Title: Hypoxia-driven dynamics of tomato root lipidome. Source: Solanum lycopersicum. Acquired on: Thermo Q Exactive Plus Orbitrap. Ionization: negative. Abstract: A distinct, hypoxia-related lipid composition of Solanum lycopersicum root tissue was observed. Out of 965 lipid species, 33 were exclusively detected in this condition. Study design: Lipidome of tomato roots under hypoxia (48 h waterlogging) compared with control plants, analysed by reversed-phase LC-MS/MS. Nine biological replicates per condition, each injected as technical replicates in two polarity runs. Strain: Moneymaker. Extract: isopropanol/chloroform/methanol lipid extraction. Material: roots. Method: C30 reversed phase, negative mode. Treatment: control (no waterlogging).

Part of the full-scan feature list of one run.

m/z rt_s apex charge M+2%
336.8591 4 3.8e5 - -
178.9771 4 3.7e5 - -
188.9325 4 3.5e5 - -
128.9738 4 2.0e5 - -
100.9447 4 9.1e4 - -
178.8644 5 8.3e4 - -
136.8711 5 8.1e4 - -
162.8926 7 2.5e5 - -
170.8325 7 2.2e5 - -
206.8829 9 1.3e5 - -
219.8784 9 8.4e4 - -
203.8833 9 7.2e4 - -
246.8525 9 5.8e4 - -
196.8540 9 5.6e4 - -
222.8780 10 1.2e5 - -
220.8772 10 7.7e4 - -
204.8821 10 7.0e4 - -
216.8793 10 6.0e4 - -
131.9145 11 2.2e5 - -
117.9178 12 2.7e5 - -
115.9150 12 7.6e4 - -
134.9206 12 6.9e4 - -
176.9125 12 6.8e4 - -
197.8074 15 4.7e5 - -
173.0812 15 4.4e5 1 -
195.8103 15 3.5e5 - -
112.9978 15 1.9e5 - -
201.1128 15 1.5e5 - -
115.9593 15 8.0e4 - -
247.8798 15 6.7e4 - -
144.9281 15 6.4e4 - -
116.9238 15 5.6e4 - -
257.9087 17 5.0e5 - -
100.9246 17 4.5e5 - -
146.9208 18 2.6e5 - -
106.0397 18 1.0e5 - -
144.9162 18 6.8e4 - -
133.9224 19 4.7e5 - -
117.9350 19 3.7e5 - -
146.9267 19 1.4e5 - -
115.9152 19 9.7e4 - -
197.8074 20 1.5e5 - -
195.8103 20 1.3e5 - -
119.9307 20 9.9e4 - -
100.9246 21 4.7e5 1 -
145.9256 21 1.4e5 - -
101.9228 21 1.3e5 - -
228.9056 21 6.6e4 - -
213.9183 21 2.5e5 - -
371.8861 21 1.0e5 1 -
190.9207 22 1.9e5 - -
213.9104 22 1.5e5 - -
293.8700 22 8.5e4 1 53
244.8487 22 8.2e4 - -
112.9978 22 7.4e4 - -
258.9088 22 6.4e4 - -
303.8987 23 3.5e5 - -
115.9598 25 9.8e4 1 -
199.8505 26 5.0e5 1 16
117.9178 26 4.1e5 - -
258.9010 26 3.9e5 - -
200.8583 26 3.3e5 - -
259.9009 26 9.9e4 - -
304.8988 26 8.8e4 - -
116.9238 26 6.1e4 - -
210.9160 26 9.6e4 - -
115.8785 26 9.2e4 - -
131.9145 27 2.9e5 - -
101.9228 27 1.5e5 - -
100.9246 28 4.6e5 - -
130.9278 28 2.0e5 - -
117.9350 28 5.8e5 - -
248.9606 29 3.3e5 - -
112.9979 29 2.6e5 - -
261.9143 29 2.0e5 - -
128.9274 29 1.9e5 - -
146.9376 29 1.9e5 - -
146.9303 29 1.3e5 - -
260.9165 29 1.0e5 - -
187.9260 29 8.3e4 - -
126.0185 29 6.7e4 - -
101.9401 31 2.5e5 - -
127.0389 33 6.4e4 - -
116.9238 35 5.8e4 - -
115.9153 36 9.2e4 - -
119.9231 37 2.0e5 - -
163.9210 37 8.3e4 - -
115.8797 38 9.0e4 - -
148.9380 39 1.2e5 - -
115.9599 39 9.9e4 - -
248.9606 39 8.7e4 - -
112.9978 39 7.4e4 - -
171.9309 40 6.5e4 - -
129.9352 41 1.1e5 - -
106.0397 41 7.2e4 - -
146.9222 42 5.1e5 1 3
174.9256 42 1.5e5 1 -
343.8524 42 9.6e4 - -
142.9279 43 6.1e5 1 -
147.9202 43 3.0e5 1 -
115.8783 43 1.0e5 - -
144.8653 43 7.3e4 - -
100.9246 43 4.7e5 - -
117.9178 43 4.0e5 - -
148.9380 43 1.3e5 - -
332.8267 43 9.4e4 - -
102.9322 43 7.0e4 - -
196.9213 44 1.5e5 - -
194.0352 44 8.6e4 - -
106.9171 44 6.0e4 - -
491.7839 44 5.7e4 - -
117.9239 45 1.6e5 - -
146.9220 46 5.0e5 - -
151.9879 46 1.3e5 - -
340.8599 46 1.2e5 - -
158.8922 46 5.8e4 - -
341.8575 47 2.7e5 - -
148.9178 47 2.6e5 - -
216.8535 47 1.5e5 - -
137.8908 50 4.9e5 - -
260.9166 50 2.8e5 - -
102.9306 50 1.0e5 - -
183.8972 51 3.7e5 - -
261.9145 51 3.5e5 - -
164.8388 51 1.9e5 - -
167.8336 51 1.5e5 - -
129.8782 51 1.4e5 - -
251.8856 51 1.3e5 - -
212.8391 53 6.6e5 - -
129.0182 53 6.4e5 - -
142.9976 53 6.0e5 - -
235.9845 53 5.8e5 - -
390.8811 53 5.6e5 - -
308.9165 53 5.5e5 - -
324.8905 53 5.2e5 - -
245.9360 53 5.1e5 - -
370.8233 53 4.8e5 - -
262.8484 53 4.4e5 - -
222.8679 53 4.4e5 - -
225.0614 53 4.3e5 - -
491.1414 53 4.3e5 - -
374.9069 53 4.3e5 - -
318.8098 53 4.2e5 - -
382.8491 53 4.1e5 - -
348.8966 53 3.7e5 - -
364.8785 53 3.7e5 - -
396.8259 53 3.5e5 - -
281.0459 53 3.5e5 - -
252.8194 53 3.4e5 - -
168.9336 53 3.4e5 - -
196.9651 53 3.4e5 - -
319.0286 53 3.4e5 - -
308.7811 53 3.4e5 - -
481.1122 53 3.2e5 - -
271.9229 53 2.9e5 - -
191.0192 53 2.8e5 - -
250.8222 53 2.8e5 - -
127.0366 53 2.8e5 - -
378.7655 53 2.7e5 - -
124.9902 53 2.4e5 - -
231.9368 53 2.4e5 - -
162.8415 53 2.4e5 - -
279.9041 53 2.2e5 - -
178.8858 53 2.2e5 - -
328.1198 53 2.1e5 - -
268.9775 53 2.1e5 - -
301.0722 53 2.0e5 - -
266.9329 53 1.9e5 - -
387.1148 53 1.9e5 - -
178.9624 53 1.9e5 - -
377.0860 53 1.8e5 - -
355.1038 53 1.4e5 - -
445.9494 54 6.5e5 - -
129.9746 54 6.3e5 - -
325.0933 54 5.9e5 - -
334.0565 54 5.8e5 - -
112.8947 54 5.6e5 - -
380.8522 54 5.5e5 - -
328.8387 54 5.3e5 - -
260.8511 54 5.3e5 - -
261.9949 54 5.2e5 - -
112.9813 54 5.0e5 - -
157.0498 54 5.0e5 - -
330.8358 54 4.9e5 - -
121.9428 54 4.7e5 - -
310.7782 54 4.5e5 - -
320.8069 54 4.2e5 - -
206.9941 54 4.2e5 - -
242.7903 54 4.1e5 - -
272.8773 54 4.1e5 - -
176.8886 54 3.8e5 - -
217.0296 54 3.6e5 - -
406.8549 54 3.5e5 - -
179.0555 54 3.3e5 - -
183.0040 54 3.2e5 - -
240.0281 54 3.2e5 - -
340.8648 54 3.2e5 - -
281.9516 54 3.1e5 - -
226.9962 54 3.1e5 - -
308.0062 54 3.0e5 - -
400.9099 54 3.0e5 - -
276.0339 54 2.9e5 - -
188.9147 54 2.9e5 - -
131.0338 54 2.9e5 - -
112.9705 54 2.8e5 - -
388.7946 54 2.8e5 - -
184.8310 54 2.6e5 - -
398.8233 54 2.5e5 - -
384.9361 54 2.4e5 - -
112.9791 54 2.4e5 - -
124.0062 54 2.3e5 - -
263.0499 54 2.0e5 - -
345.0502 54 2.0e5 - -
250.0004 54 1.9e5 - -
202.8918 54 1.7e5 - -
155.8732 54 1.7e5 - -
337.1426 54 1.6e5 - -
137.0345 56 6.5e5 - -
134.8639 56 5.1e5 - -
136.8621 56 2.9e5 - -
240.1010 56 2.7e5 - -
212.9206 56 2.6e5 - -
276.9586 56 1.5e5 - -
242.0251 56 1.5e5 - -
129.0059 56 1.0e5 - -
347.0601 57 6.4e5 - -
347.1631 57 3.1e5 - -
249.0340 57 2.3e5 - -
103.0387 57 1.9e5 - -
165.0185 57 1.8e5 - -
183.0657 57 1.7e5 - -
111.0075 57 1.6e5 - -
159.0654 59 5.8e5 - -
187.0394 59 5.7e5 - -
138.8679 59 5.1e5 - -
215.0922 59 4.6e5 - -
192.8892 59 4.6e5 - -
147.0653 59 3.8e5 - -
181.0500 59 3.6e5 - -
184.8573 59 3.4e5 - -
140.8671 59 3.1e5 - -
277.0655 59 3.0e5 - -
177.0186 59 2.9e5 - -
319.1322 59 2.7e5 - -
235.0548 59 2.7e5 - -
177.0121 59 2.6e5 - -
223.0181 59 2.6e5 - -
278.0885 59 2.6e5 - -
154.0136 59 2.5e5 - -
210.9825 59 2.5e5 - -
213.0766 59 2.4e5 - -
225.0338 59 2.4e5 - -
270.0565 59 2.1e5 - -
333.0635 59 2.0e5 - -
201.0764 59 1.9e5 - -
321.1470 59 1.8e5 - -
239.0771 59 1.5e5 - -
139.0024 59 1.4e5 - -
145.0497 61 6.6e5 - -
228.1604 61 5.9e5 - -
217.1079 61 5.7e5 - -
130.9431 61 5.6e5 - -
147.0554 61 5.6e5 - -
115.0388 61 5.2e5 - -
144.9030 61 5.2e5 - -
197.0815 61 5.2e5 - -
117.0545 61 5.1e5 - -
239.0873 61 5.0e5 - -
143.0703 61 4.8e5 - -
243.1238 61 4.7e5 - -
357.1925 61 4.6e5 - -
271.1554 61 4.6e5 - -
227.0924 61 4.6e5 - -
186.1130 61 4.5e5 - -
283.0761 61 4.5e5 - -
285.1348 61 4.4e5 - -
259.0550 61 4.4e5 - -
171.0655 61 4.1e5 - -
231.0873 61 4.1e5 - -
114.0232 61 4.1e5 - -
239.0928 61 4.0e5 - -
327.1817 61 4.0e5 - -
268.9074 61 3.9e5 - -
167.1069 61 3.8e5 - -
261.1346 61 3.7e5 - -
209.0945 61 3.4e5 - -
301.1297 61 3.3e5 - -
203.0921 61 3.3e5 - -
118.0286 61 3.2e5 - -
271.1191 61 3.1e5 - -
149.0234 61 3.1e5 - -
305.1177 61 3.0e5 - -
135.0440 61 3.0e5 - -
315.1456 61 2.9e5 - -
241.1083 61 2.7e5 - -
267.1241 61 2.7e5 - -
257.1032 61 2.6e5 - -
229.1080 61 2.6e5 - -
247.1190 61 2.5e5 - -
297.1347 61 2.4e5 - -
160.0291 61 2.4e5 - -
343.1767 61 2.4e5 - -
195.0657 61 2.3e5 - -
196.0247 61 2.3e5 - -
155.0705 61 2.3e5 - -
245.1032 61 2.3e5 - -
200.1289 61 2.1e5 - -
161.0811 61 2.1e5 - -
163.0240 61 2.0e5 - -
327.1457 61 2.0e5 - -
179.0340 61 2.0e5 - -
317.0970 61 1.9e5 - -
249.0617 61 1.9e5 - -
259.1190 61 1.8e5 - -
209.0814 61 1.6e5 - -
373.1873 61 1.6e5 - -
283.1190 61 1.5e5 - -
213.1129 62 6.5e5 - -
481.2296 62 6.5e5 - -
343.2130 62 6.4e5 - -
319.1125 62 6.4e5 - -
343.1126 62 6.0e5 - -
225.0717 62 6.0e5 - -
255.1240 62 5.6e5 - -
299.1502 62 5.6e5 - -
205.0137 62 5.4e5 - -
112.9386 62 5.3e5 - -
175.0969 62 5.3e5 - -
283.1555 62 5.2e5 - -
248.0389 62 4.9e5 - -
238.0722 62 4.9e5 - -
189.1126 62 4.8e5 - -
341.1972 62 4.8e5 - -
331.1127 62 4.6e5 - -
204.0173 62 4.5e5 - -
205.0437 62 4.5e5 - -
243.9681 62 4.2e5 - -
146.9225 62 4.2e5 - -
157.0861 62 4.1e5 - -
230.9868 62 3.9e5 - -
178.0200 62 3.7e5 - -
273.1347 62 3.7e5 - -
203.1284 62 3.4e5 - -
114.9374 62 3.4e5 - -
275.1505 62 3.4e5 - -
325.1662 62 3.4e5 - -
168.0294 62 3.3e5 - -
259.0647 62 3.2e5 - -
231.1237 62 3.1e5 - -
165.0549 62 3.1e5 - -
295.1918 62 3.0e5 - -
177.0550 62 2.9e5 - -
281.1406 62 2.9e5 - -
353.1975 62 2.9e5 - -
355.1770 62 2.8e5 - -
221.0389 62 2.8e5 - -
275.0865 62 2.6e5 - -
341.1612 62 2.5e5 - -
332.1442 62 2.5e5 - -
371.2079 62 2.5e5 - -
397.2236 62 2.5e5 - -
289.1297 62 2.5e5 - -
181.0864 62 2.4e5 - -
311.1505 62 2.4e5 - -
223.1101 62 2.4e5 - -
235.0973 62 2.3e5 - -
373.2235 62 2.3e5 - -
301.2025 62 2.3e5 - -
273.1712 62 2.2e5 - -
639.3762 62 2.2e5 - -
369.1926 62 2.2e5 - -
359.2082 62 1.8e5 - -
431.2290 62 1.7e5 - -
345.2288 62 1.7e5 - -
162.0244 64 6.6e5 - -
214.1446 64 6.3e5 - -
329.0971 64 4.9e5 - -
363.1388 64 4.7e5 - -
361.1231 64 4.7e5 - -
483.2454 64 4.6e5 - -
355.2130 64 4.6e5 - -
257.1398 64 4.4e5 - -
360.1758 64 4.2e5 - -
431.2016 64 4.2e5 - -
323.1868 64 4.0e5 - -
197.0199 64 3.9e5 - -
337.1306 64 3.8e5 - -
289.1022 64 3.8e5 - -
429.1857 64 3.3e5 - -
425.2550 64 3.2e5 - -
389.1546 64 3.2e5 - -
159.9383 64 3.0e5 - -
387.1754 64 2.7e5 - -
317.1607 64 2.6e5 - -
327.1177 64 2.3e5 - -
225.1495 64 2.0e5 - -
191.0278 64 1.7e5 - -
164.0167 65 6.4e5 - -
277.1019 65 6.4e5 - -
395.2039 65 6.1e5 - -
